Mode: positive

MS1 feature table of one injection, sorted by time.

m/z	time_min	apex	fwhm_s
197.970	17.37	1.6e1	6
721.695	17.37	1.6e1	4
538.497	17.38	6.4e1	4
273.156	17.38	5.6e1	7
524.475	17.38	5.0e1	3
534.464	17.38	4.9e1	20
129.993	17.38	4.1e1	2
597.568	17.38	3.6e1	4
643.548	17.38	2.8e1	6
742.666	17.38	2.4e1	7
717.650	17.38	1.9e1	4
678.635	17.39	6.0e1	10
635.568	17.39	4.7e1	5
686.599	17.39	4.2e1	3
520.447	17.39	3.3e1	18
443.308	17.39	3.0e1	3
146.983	17.39	2.9e1	12
496.448	17.39	2.8e1	6
554.524	17.39	7.1e1	16
660.582	17.39	7.0e1	3
536.478	17.39	5.7e1	4
617.531	17.39	5.1e1	7
603.508	17.39	4.9e1	11
362.904	17.39	3.7e1	4
607.554	17.40	4.7e1	5
553.516	17.40	3.9e1	5
537.473	17.40	3.7e1	5
634.834	17.40	2.5e1	6
513.489	17.40	1.8e1	7
617.517	17.41	4.9e1	6
506.437	17.41	3.2e1	24
657.550	17.41	3.0e1	10
498.878	17.41	2.9e1	10
525.485	17.41	2.8e1	7
695.668	17.41	2.2e1	5
158.964	17.42	6.6e1	3
644.559	17.42	6.6e1	6
229.139	17.42	3.7e1	5
900.655	17.42	1.1e1	3
674.606	17.43	6.0e1	7
595.552	17.43	5.1e1	4
588.510	17.43	4.9e1	3
694.640	17.43	4.0e1	4
494.441	17.43	3.1e1	12
629.518	17.43	3.1e1	6
498.471	17.43	3.0e1	6
728.627	17.43	2.7e1	4
566.843	17.43	2.7e1	3
399.294	17.43	2.0e1	6
102.098	17.43	1.8e1	7
497.470	17.43	1.3e1	6
610.584	17.44	7.6e1	4
540.513	17.44	6.6e1	9
630.543	17.44	6.6e1	7
526.496	17.44	4.7e1	6
631.556	17.44	3.8e1	7
401.920	17.44	3.0e1	7
793.512	17.44	2.8e1	4
455.279	17.44	2.6e1	5
149.935	17.44	1.3e1	5
611.569	17.45	3.5e1	3
612.596	17.45	3.2e1	4
568.536	17.45	7.3e1	16
605.536	17.45	6.2e1	12
658.570	17.45	5.3e1	18
656.560	17.45	4.9e1	7
661.602	17.45	3.5e1	5
701.620	17.45	2.6e1	7
748.714	17.45	2.2e1	3
638.603	17.46	6.9e1	9
602.522	17.46	6.6e1	9
1021.560	17.46	6.4e1	16
671.567	17.46	2.9e1	3
186.149	17.46	2.3e1	4
466.407	17.46	2.1e1	3
609.563	17.47	5.9e1	7
658.582	17.47	5.5e1	8
614.520	17.47	5.0e1	7
522.460	17.47	4.7e1	5
560.481	17.47	4.4e1	9
706.661	17.47	3.2e1	6
598.574	17.47	3.1e1	4
583.448	17.47	1.7e1	4
158.967	17.48	5.9e1	2
561.488	17.48	3.0e1	7
492.419	17.48	2.0e1	9
124.092	17.48	1.8e1	12
576.871	17.48	1.3e1	4
624.590	17.49	7.2e1	16
602.510	17.49	5.9e1	5
607.559	17.49	5.3e1	5
601.495	17.49	4.6e1	6
688.622	17.49	4.6e1	2
635.580	17.49	4.5e1	6
273.156	17.49	4.3e1	4
469.904	17.49	3.4e1	6
496.461	17.49	2.8e1	6
326.866	17.49	2.1e1	7
103.965	17.49	1.7e1	4
723.680	17.49	1.4e1	2
